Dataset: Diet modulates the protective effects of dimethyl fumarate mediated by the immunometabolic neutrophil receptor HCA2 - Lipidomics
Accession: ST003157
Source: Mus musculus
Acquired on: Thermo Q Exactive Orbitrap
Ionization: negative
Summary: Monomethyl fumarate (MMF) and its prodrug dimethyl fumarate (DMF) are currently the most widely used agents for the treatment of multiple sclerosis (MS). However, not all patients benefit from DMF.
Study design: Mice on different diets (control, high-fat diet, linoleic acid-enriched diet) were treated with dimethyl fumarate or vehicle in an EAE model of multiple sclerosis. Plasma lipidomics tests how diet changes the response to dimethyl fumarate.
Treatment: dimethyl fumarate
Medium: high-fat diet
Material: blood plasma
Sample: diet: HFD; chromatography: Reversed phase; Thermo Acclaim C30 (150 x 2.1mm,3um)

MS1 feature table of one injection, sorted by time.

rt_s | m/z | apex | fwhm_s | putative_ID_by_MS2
486 | 901.5096 | 9.4e5 | 14 |
490 | 716.5694 | 9.0e5 | 14 |
493 | 859.5353 | 1.2e7 | 16 |
493 | 1474.8429 | 7.0e6 | 13 |
493 | 820.5149 | 4.8e6 | 16 | C45H75NO10P-
493 | 838.5616 | 2.4e6 | 16 | PC 37:5, C45H80NO8P [M+HCOO]-
493 | 927.5240 | 1.0e6 | 13 |
496 | 868.5328 | 2.2e6 | 12 | C44H80NNaO12P-
496 | 936.5207 | 1.1e6 | 12 |
499 | 800.5460 | 3.1e7 | 15 | PC 34:3, C42H78NO8P [M+HCOO]-
499 | 1175.7767 | 9.0e6 | 12 | C73H107O12-
499 | 788.5463 | 5.5e6 | 15 |
499 | 740.5245 | 4.3e6 | 15 |
499 | 738.5091 | 2.7e6 | 12 | PE 36:4, C41H74NO8P [M-H]-
499 | 1173.7619 | 2.6e6 | 15 |
499 | 728.5247 | 8.6e5 | 19 | C40H76NO8P [M-H]-
502 | 849.6140 | 3.8e6 | 12 |
502 | 986.5358 | 1.4e6 | 26 |
502 | 1606.1020 | 1.2e6 | 12 |
502 | 846.5301 | 1.2e6 | 16 |
505 | 918.5485 | 5.8e6 | 21 | C48H82NNaO12P-
505 | 814.5613 | 3.3e6 | 17 | PC 35:3, C43H80NO8P [M+HCOO]-
508 | 850.5613 | 2.3e8 | 17 | PC 38:6, C46H80NO8P [M+HCOO]-
508 | 747.5666 | 1.2e8 | 14 |
508 | 687.5446 | 4.4e7 | 14 |
508 | 790.5396 | 2.2e7 | 14 |
508 | 1553.1256 | 1.2e7 | 14 |
508 | 1656.1203 | 1.1e7 | 14 |
508 | 1450.1323 | 3.7e6 | 14 |
508 | 815.5566 | 3.3e6 | 21 |
508 | 864.5755 | 2.5e6 | 14 | PC 38:6, C46H80NO8P [M+CH3COO]-
508 | 1621.1132 | 2.5e6 | 14 |
508 | 2358.6781 | 2.2e6 | 14 |
508 | 829.5678 | 2.2e6 | 17 |
508 | 1724.1053 | 2.1e6 | 23 |
508 | 2257.6918 | 1.3e6 | 14 |
508 | 2461.6717 | 1.3e6 | 14 |
508 | 894.5870 | 1.2e6 | 17 |
508 | 557.4575 | 1.1e6 | 34 |
508 | 714.5536 | 1.1e6 | 14 |
508 | 761.5836 | 9.9e5 | 14 |
508 | 2426.6640 | 8.2e5 | 14 |
508 | 2324.6758 | 7.8e5 | 14 |
508 | 1518.1210 | 7.7e5 | 14 |
508 | 1689.1019 | 7.6e5 | 23 |
512 | 1682.1343 | 2.4e6 | 14 |
512 | 1579.1432 | 1.3e6 | 14 |
512 | 745.5042 | 9.1e5 | 11 |
512 | 690.5085 | 8.0e5 | 14 | C37H73NO8P-
516 | 876.5768 | 4.7e7 | 17 | PC 40:7, C48H82NO8P [M+HCOO]-
516 | 816.5566 | 3.9e6 | 20 |
516 | 750.5297 | 3.2e6 | 17 | C38H76NO8P [M+HCOO]-
516 | 1750.1230 | 8.3e5 | 20 |
519 | 782.6389 | 3.3e7 | 16 |
519 | 722.6172 | 8.0e6 | 16 |
519 | 796.5142 | 6.3e6 | 13 |
519 | 944.5644 | 2.2e6 | 17 | C50H84NNaO12P-
519 | 851.6286 | 9.7e5 | 13 |
522 | 822.5303 | 7.7e6 | 16 |
522 | 836.5816 | 3.1e6 | 12 |
522 | 753.5424 | 2.3e6 | 12 |
522 | 1398.8110 | 1.8e6 | 12 |
522 | 838.5588 | 9.5e5 | 12 |
525 | 776.5455 | 1.8e7 | 12 |
525 | 871.5346 | 4.3e6 | 12 | PI 37:4, C46H81O13P [M-H]-
525 | 773.5820 | 4.0e6 | 16 | SM 36:2;O2, C41H81N2O6P [M+HCOO]-
525 | 716.5241 | 3.1e6 | 16 |
525 | 902.5924 | 2.0e6 | 27 | PC 42:8, C50H84NO8P [M+HCOO]-
525 | 1564.1986 | 1.6e6 | 10 |
525 | 713.5610 | 1.2e6 | 12 |
525 | 962.5359 | 1.2e6 | 12 |
525 | 1744.0943 | 9.7e5 | 10 |
528 | 894.5480 | 8.5e6 | 17 |
528 | 1676.1080 | 4.8e6 | 17 |
528 | 1558.1032 | 2.5e6 | 13 |
528 | 2457.6621 | 1.4e6 | 14 |
528 | 1632.1139 | 1.2e6 | 13 |
532 | 826.5617 | 6.9e8 | 14 |
532 | 766.5396 | 8.4e7 | 14 |
532 | 1608.1206 | 7.9e7 | 14 |
532 | 2389.6714 | 1.4e7 | 14 |
532 | 762.5085 | 1.1e7 | 17 | PE 38:6, C43H74NO8P [M-H]-
532 | 840.5757 | 6.2e6 | 14 |
532 | 870.5867 | 3.2e6 | 14 |
532 | 816.5319 | 1.6e6 | 14 |
532 | 1544.0692 | 1.5e6 | 14 |
532 | 767.4860 | 1.3e6 | 14 | C42H72O10P-
532 | 972.4906 | 1.3e6 | 14 |
532 | 1622.1356 | 9.6e5 | 14 |
532 | 1754.0538 | 7.6e5 | 14 |
535 | 740.5472 | 3.4e7 | 15 |
535 | 1634.1354 | 2.6e7 | 15 |
535 | 2415.6874 | 5.3e6 | 15 |
535 | 1522.1069 | 3.0e6 | 15 |
535 | 739.5407 | 2.0e6 | 11 |
535 | 1702.1224 | 2.0e6 | 18 |
535 | 772.5143 | 1.9e6 | 15 |
539 | 852.5762 | 2.3e8 | 14 | PC 38:5, C46H82NO8P [M+HCOO]-
539 | 792.5564 | 2.0e7 | 14 |
539 | 1660.1529 | 9.7e6 | 14 |
539 | 920.5641 | 3.8e6 | 14 | C48H84NNaO12P-
539 | 788.5241 | 3.0e6 | 21 | PE 40:7, C45H76NO8P [M-H]-
539 | 698.5576 | 3.0e6 | 14 | C40H76NO8-
539 | 2443.7063 | 2.6e6 | 11 |
539 | 866.5911 | 2.4e6 | 14 | PC 38:5, C46H82NO8P [M+CH3COO]-
539 | 2366.6780 | 1.0e6 | 21 |
543 | 1611.1341 | 2.3e7 | 23 |
543 | 1584.1202 | 1.4e7 | 13 |
543 | 2367.6867 | 5.0e6 | 13 |
543 | 849.6126 | 4.4e6 | 13 |
543 | 2341.6708 | 3.1e6 | 13 |
546 | 802.5615 | 7.1e8 | 17 |
546 | 742.5397 | 1.0e8 | 17 |
546 | 1560.1212 | 9.8e7 | 13 |
546 | 2317.6730 | 1.7e7 | 10 |
546 | 816.5758 | 7.0e6 | 17 | PC 34:2, C42H80NO8P [M+CH3COO]-
546 | 870.5478 | 6.8e6 | 21 |
546 | 1628.1065 | 4.4e6 | 14 |
546 | 743.4880 | 1.5e6 | 17 | C40H72O10P-
546 | 2385.6626 | 1.4e6 | 14 |
546 | 1574.1379 | 1.2e6 | 14 |
546 | 257.6370 | 9.5e5 | 10 |
548 | 798.5298 | 5.8e6 | 14 |
548 | 846.5864 | 4.0e6 | 17 |
548 | 804.5225 | 3.9e6 | 21 |
548 | 773.5364 | 1.4e6 | 11 |
548 | 749.5810 | 1.2e6 | 17 | SM 34:0;O2, C39H81N2O6P [M+HCOO]-
548 | 1706.0505 | 9.5e5 | 14 |
552 | 738.5089 | 4.2e7 | 12 | PE 36:4, C41H74NO8P [M-H]-
552 | 1586.1343 | 2.3e7 | 21 |
552 | 909.5502 | 3.0e6 | 12 |
552 | 834.5644 | 1.1e6 | 18 |
552 | 741.5181 | 8.0e5 | 18 |
556 | 828.5765 | 1.8e8 | 19 |
556 | 768.5557 | 2.0e7 | 19 | C43H80NO8P [M-H]-
556 | 822.5294 | 1.0e7 | 15 |
556 | 1613.1536 | 7.4e6 | 19 |
556 | 2370.7018 | 3.6e6 | 25 |
556 | 1654.1242 | 2.5e6 | 19 |
556 | 2395.7106 | 1.2e6 | 19 |
556 | 843.5953 | 1.0e6 | 19 |
556 | 872.6022 | 8.6e5 | 19 |
556 | 2411.6730 | 8.5e5 | 18 |
560 | 896.5638 | 4.9e6 | 18 |
560 | 1680.1391 | 1.6e6 | 15 |
560 | 1522.0844 | 1.2e6 | 18 |
564 | 764.5239 | 2.4e7 | 14 | PE 38:5, C43H76NO8P [M-H]-
564 | 864.5761 | 2.5e6 | 14 |
564 | 1548.0997 | 1.4e6 | 14 |
564 | 832.5111 | 1.3e6 | 14 | C44H76NNaO10P-
564 | 848.5453 | 1.2e6 | 14 |
564 | 835.5341 | 1.2e6 | 14 | PI 34:1, C43H81O13P [M-H]-
564 | 964.5508 | 1.1e6 | 14 |
567 | 780.5196 | 3.9e6 | 14 |
567 | 761.5828 | 1.1e6 | 17 |
571 | 1550.2085 | 3.4e6 | 10 |
571 | 865.5885 | 2.6e6 | 17 |
571 | 1673.1646 | 1.7e6 | 14 |
571 | 1555.1634 | 1.5e6 | 10 |
571 | 806.5333 | 1.2e6 | 39 |
571 | 1649.1638 | 8.7e5 | 14 |
574 | 852.5773 | 2.0e8 | 18 | PC 38:5, C46H82NO8P [M+HCOO]-
574 | 797.6054 | 1.1e8 | 14 |
574 | 737.5839 | 1.7e7 | 14 |
574 | 792.5557 | 1.6e7 | 18 | C45H80NO8P [M-H]-
574 | 1605.1800 | 7.9e6 | 14 |
574 | 714.5088 | 7.4e6 | 14 | PE 34:2, C39H74NO8P [M-H]-
574 | 796.5996 | 6.8e6 | 14 |
574 | 1660.1532 | 6.8e6 | 14 |
574 | 920.5642 | 3.6e6 | 22 | C48H84NNaO12P-
574 | 1636.1510 | 3.3e6 | 18 |
574 | 866.5930 | 2.8e6 | 18 |
574 | 1581.1805 | 2.2e6 | 14 |
574 | 836.5823 | 2.0e6 | 18 |
574 | 811.6196 | 1.3e6 | 14 |
574 | 736.5770 | 1.0e6 | 14 |
574 | 896.6021 | 8.9e5 | 14 | C49H87NO11P-
574 | 1728.1395 | 8.3e5 | 18 |
577 | 885.5509 | 4.8e8 | 15 |
577 | 1693.1266 | 1.7e7 | 15 |
577 | 1772.1050 | 1.4e7 | 15 |
577 | 1638.1545 | 9.1e6 | 15 |
577 | 1669.1267 | 5.3e6 | 15 |
577 | 790.5631 | 2.5e6 | 19 |
577 | 2579.6640 | 1.9e6 | 12 |
577 | 2445.7217 | 1.8e6 | 15 |
577 | 2500.6931 | 1.6e6 | 15 |
577 | 1761.1124 | 1.5e6 | 19 |
577 | 2476.6928 | 9.9e5 | 15 |
577 | 1643.1096 | 8.7e5 | 22 |
577 | 1706.1455 | 8.7e5 | 22 |
577 | 2555.6749 | 8.0e5 | 15 |
581 | 740.5245 | 8.2e6 | 18 | PE 36:3, C41H76NO8P [M-H]-
581 | 953.5382 | 6.9e6 | 19 |
581 | 1719.1422 | 2.7e6 | 15 |
581 | 985.4739 | 1.5e6 | 19 |
581 | 1794.0872 | 1.4e6 | 15 |
581 | 1686.1658 | 1.1e6 | 15 |
581 | 862.5968 | 9.7e5 | 19 | C49H85NO9P-
585 | 878.5930 | 3.8e7 | 18 | PC 40:6, C48H84NO8P [M+HCOO]-
585 | 810.5668 | 1.0e7 | 18 |
585 | 746.5141 | 6.9e6 | 15 |
585 | 818.5734 | 2.8e6 | 18 |
585 | 750.5454 | 1.3e6 | 18 |
585 | 756.5196 | 8.2e5 | 18 |
589 | 772.5303 | 1.7e6 | 25 |
589 | 946.5796 | 1.5e6 | 21 | C50H86NNaO12P-
592 | 861.5512 | 2.9e7 | 16 |
592 | 840.5779 | 2.2e7 | 16 | PC 37:4, C45H82NO8P [M+HCOO]-
592 | 851.6302 | 2.0e7 | 16 |
592 | 791.6079 | 2.9e6 | 16 |
592 | 780.5561 | 2.2e6 | 16 |
592 | 908.5645 | 1.3e6 | 19 | C47H84NNaO12P-
595 | 929.5391 | 2.0e6 | 12 | C46H83NaO15P-
595 | 919.6177 | 1.8e6 | 19 |
599 | 709.5536 | 6.5e6 | 15 |
602 | 764.5254 | 1.2e7 | 12 | PE 38:5, C43H76NO8P [M-H]-
602 | 904.6092 | 2.6e6 | 16 | PC 42:7, C50H86NO8P [M+HCOO]-
602 | 832.5133 | 1.5e6 | 12 |
602 | 848.5463 | 8.3e5 | 16 |
607 | 812.5832 | 2.2e7 | 16 |
607 | 786.5672 | 4.0e6 | 16 |
607 | 752.5614 | 2.6e6 | 16 |
607 | 880.5693 | 1.3e6 | 13 |
611 | 816.5778 | 2.4e7 | 16 | PC 35:2, C43H82NO8P [M+HCOO]-
611 | 838.5981 | 2.0e7 | 17 |
611 | 790.5404 | 3.7e6 | 16 | PE 40:6, C45H78NO8P [M-H]-
611 | 664.3293 | 3.4e6 | 11 |
611 | 756.5560 | 3.0e6 | 16 | C42H79NO8P-
611 | 678.3810 | 1.9e6 | 15 |
611 | 778.5789 | 1.8e6 | 13 |
611 | 884.5647 | 1.7e6 | 16 | C45H84NNaO12P-
611 | 843.5933 | 1.6e6 | 27 |
611 | 906.5840 | 1.3e6 | 17 | C48H86NNaO11P-
611 | 806.5362 | 9.5e5 | 13 |
615 | 473.4004 | 2.6e7 | 15 |
615 | 722.5145 | 1.4e7 | 15 | C41H74NO7P [M-H]-
615 | 922.5807 | 2.2e6 | 17 |
615 | 794.5714 | 2.2e6 | 21 |
615 | 619.3313 | 2.1e6 | 11 |
615 | 790.5022 | 1.3e6 | 15 | C42H74NNaO9P-
615 | 1522.1352 | 1.1e6 | 14 |
615 | 857.6033 | 9.4e5 | 17 |
615 | 990.5682 | 9.2e5 | 17 |
618 | 748.5301 | 3.3e6 | 29 | C43H76NO7P [M-H]-
618 | 752.5250 | 8.2e5 | 14 | C42H76NO8P [M-H]-
622 | 818.5728 | 7.4e6 | 17 |
622 | 946.5801 | 7.2e6 | 17 | C50H86NNaO12P-
622 | 1712.1841 | 3.5e6 | 14 |
622 | 1014.5680 | 2.0e6 | 13 |
622 | 1688.1847 | 8.7e5 | 17 |
625 | 878.5932 | 1.0e8 | 17 | PC 40:6, C48H84NO8P [M+HCOO]-
625 | 775.5984 | 1.2e7 | 17 | SM 36:1;O2, C41H83N2O6P [M+HCOO]-
625 | 887.5657 | 6.9e6 | 17 | PI 38:3, C47H85O13P [M-H]-
625 | 788.5822 | 5.4e6 | 17 |
625 | 715.5765 | 3.5e6 | 17 |
625 | 911.5664 | 2.9e6 | 13 | PI 40:5, C49H85O13P [M-H]-
625 | 1612.1502 | 2.8e6 | 14 |
625 | 582.5109 | 2.4e6 | 10 | C35H68NO5-
625 | 877.6459 | 1.3e6 | 14 |
625 | 773.5353 | 1.1e6 | 17 |
625 | 1680.1392 | 1.1e6 | 14 |
625 | 892.6086 | 1.0e6 | 20 |
625 | 536.5051 | 8.8e5 | 10 |
625 | 1609.1924 | 8.1e5 | 20 |
625 | 802.6196 | 8.1e5 | 14 |
628 | 778.5616 | 5.3e7 | 13 |
628 | 718.5401 | 9.2e6 | 13 |
628 | 1452.8574 | 2.0e6 | 13 |
628 | 846.5484 | 1.9e6 | 13 |
628 | 864.6129 | 1.3e6 | 13 |
628 | 836.5822 | 1.3e6 | 17 |
628 | 815.6004 | 1.2e6 | 17 |
628 | 1512.1202 | 1.0e6 | 13 |
628 | 728.5613 | 7.8e5 | 17 |
632 | 824.5451 | 1.0e7 | 13 |
632 | 1538.1359 | 3.9e6 | 17 |
632 | 1638.1669 | 2.8e6 | 13 |
632 | 1606.1222 | 1.0e6 | 13 |
632 | 1706.1563 | 8.6e5 | 17 |
635 | 866.5916 | 3.2e6 | 18 |
635 | 698.5137 | 2.8e6 | 14 | C39H74NO7P [M-H]-
635 | 1426.8419 | 2.7e6 | 18 |
635 | 848.6021 | 1.6e6 | 14 |
639 | 804.5775 | 2.9e8 | 18 |
639 | 744.5557 | 4.2e7 | 18 |
639 | 1564.1524 | 2.4e7 | 14 |
639 | 872.5641 | 9.2e6 | 18 |
639 | 1632.1387 | 4.9e6 | 18 |
639 | 2325.7274 | 4.5e6 | 14 |
639 | 818.5939 | 2.7e6 | 14 |
639 | 2392.7092 | 2.3e6 | 10 |
639 | 940.5515 | 1.5e6 | 18 |
639 | 724.5297 | 1.4e6 | 18 | C41H76NO7P [M-H]-
639 | 1701.1305 | 1.3e6 | 14 |
639 | 766.5402 | 1.2e6 | 14 |
639 | 950.5070 | 1.1e6 | 18 |
639 | 794.5427 | 7.7e5 | 14 |
642 | 1590.1672 | 4.4e6 | 14 |
642 | 899.5665 | 1.7e6 | 14 | PI 39:4, C48H85O13P [M-H]-
642 | 898.5796 | 1.2e6 | 14 |
642 | 1658.1560 | 1.2e6 | 11 |
642 | 2349.7328 | 1.0e6 | 11 |
646 | 1614.1667 | 1.5e7 | 13 |
646 | 1478.8724 | 3.3e6 | 16 |
646 | 1682.1557 | 1.9e6 | 13 |
646 | 827.6282 | 1.7e6 | 13 | SM 40:3;O2, C45H87N2O6P [M+HCOO]-
646 | 2399.7461 | 8.7e5 | 30 |
646 | 2373.7372 | 7.9e5 | 21 |
649 | 880.6068 | 9.4e6 | 16 |
649 | 800.5461 | 3.8e6 | 16 |
649 | 2450.7681 | 3.0e6 | 9 |
649 | 854.6623 | 2.8e6 | 23 |
649 | 2423.7495 | 2.8e6 | 13 |
649 | 1690.1988 | 2.1e6 | 13 |
649 | 838.5968 | 2.0e6 | 16 |
649 | 854.7276 | 8.8e5 | 16 |
652 | 854.5933 | 7.1e8 | 19 | PC 38:4, C46H84NO8P [M+HCOO]-
652 | 1664.1852 | 9.1e7 | 13 |
652 | 794.5712 | 6.8e7 | 19 |
652 | 2473.7642 | 1.4e7 | 13 |
652 | 868.6068 | 6.8e6 | 19 | PC 38:4, C46H84NO8P [M+CH3COO]-
652 | 898.6185 | 3.4e6 | 16 |
652 | 790.5409 | 2.8e6 | 16 |
652 | 844.5653 | 1.8e6 | 23 |
652 | 1000.5213 | 1.6e6 | 16 |
652 | 1678.1992 | 1.1e6 | 16 |
652 | 801.6115 | 1.0e6 | 23 | C43H85N2O6P [M+HCOO]-
652 | 1810.1150 | 1.0e6 | 16 |
652 | 795.5167 | 8.7e5 | 16 |
652 | 274.9807 | 7.8e5 | 16 |
655 | 1732.1708 | 6.1e6 | 19 |
655 | 2541.7496 | 1.9e6 | 19 |
655 | 864.6118 | 1.5e6 | 19 |
658 | 922.5797 | 1.3e7 | 23 | C48H86NNaO12P-
658 | 832.5513 | 2.2e6 | 10 |
658 | 2611.7452 | 7.9e5 | 10 |
662 | 748.5300 | 3.8e6 | 12 | C43H76NO7P [M-H]-
662 | 990.5671 | 1.9e6 | 13 |
662 | 1452.8564 | 1.6e6 | 12 |
662 | 913.5806 | 1.5e6 | 12 |
665 | 1640.1831 | 1.7e7 | 15 |
665 | 887.5650 | 3.8e6 | 15 | PI 38:3, C47H85O13P [M-H]-
665 | 853.6454 | 2.8e6 | 12 |
665 | 1708.1723 | 1.7e6 | 12 |
668 | 2425.7637 | 3.5e6 | 11 |
668 | 2429.7832 | 2.0e6 | 14 |
668 | 716.5232 | 1.3e6 | 15 | PE 34:1, C39H76NO8P [M-H]-
668 | 774.5453 | 9.8e5 | 14 |
668 | 1590.1704 | 8.7e5 | 17 |
671 | 830.5936 | 7.3e8 | 17 | PC 36:2, C44H84NO8P [M+HCOO]-
671 | 1616.1836 | 9.8e7 | 14 |
671 | 770.5711 | 8.6e7 | 17 |
671 | 2401.7663 | 1.7e7 | 14 |
671 | 844.6069 | 7.2e6 | 17 | PC 36:2, C44H84NO8P [M+CH3COO]-
671 | 874.6173 | 3.0e6 | 20 |
671 | 820.5632 | 1.8e6 | 19 |
671 | 771.5177 | 1.3e6 | 17 |
671 | 1630.1998 | 1.1e6 | 14 |
671 | 266.9805 | 9.2e5 | 14 |
671 | 990.5396 | 7.9e5 | 17 |
671 | 267.0919 | 7.8e5 | 14 |
673 | 1684.1718 | 6.6e6 | 22 |
673 | 2469.7503 | 2.4e6 | 22 |
673 | 976.5246 | 1.6e6 | 22 |
673 | 1762.1144 | 1.1e6 | 17 |
676 | 898.5798 | 1.3e7 | 29 | C46H86NNaO12P-
676 | 742.5393 | 1.3e6 | 20 |
679 | 2337.7131 | 1.2e6 | 12 |
679 | 850.5621 | 9.5e5 | 14 |
679 | 862.5971 | 8.7e5 | 14 |
682 | 766.5406 | 4.1e7 | 15 |
682 | 1552.1321 | 4.8e6 | 12 |
682 | 1752.1591 | 1.6e6 | 23 |
684 | 834.5271 | 2.3e6 | 15 |
684 | 863.5654 | 2.0e6 | 15 | PI 36:1, C45H85O13P [M-H]-
684 | 834.5660 | 1.5e6 | 18 |
684 | 1620.1137 | 1.1e6 | 11 |
687 | 966.5678 | 2.9e6 | 21 |
687 | 1466.8740 | 1.2e6 | 15 |
690 | 808.5521 | 4.5e6 | 18 |
690 | 1034.5562 | 1.3e6 | 18 |
694 | 471.3848 | 1.4e6 | 12 |
694 | 1498.9005 | 1.0e6 | 16 |
697 | 840.6140 | 3.9e6 | 16 |
697 | 868.6075 | 2.1e6 | 19 | C48H87NO10P-
697 | 879.6621 | 1.4e6 | 16 |
697 | 762.5674 | 9.1e5 | 16 |
697 | 792.5795 | 7.9e5 | 16 | PC 33:0, C41H82NO8P [M+HCOO]-
700 | 742.5408 | 2.0e7 | 17 |
700 | 866.6295 | 2.5e6 | 17 |
700 | 1016.5847 | 2.3e6 | 26 |
700 | 906.6239 | 2.2e6 | 17 | PC 42:6, C50H88NO8P [M+HCOO]-
700 | 750.5455 | 1.9e6 | 17 |
700 | 1666.2007 | 1.7e6 | 17 |
700 | 810.5283 | 1.5e6 | 13 |
700 | 1440.8587 | 1.5e6 | 20 |
700 | 1578.1467 | 1.5e6 | 13 |
704 | 880.6091 | 1.4e8 | 17 |
704 | 820.5880 | 1.1e7 | 17 |
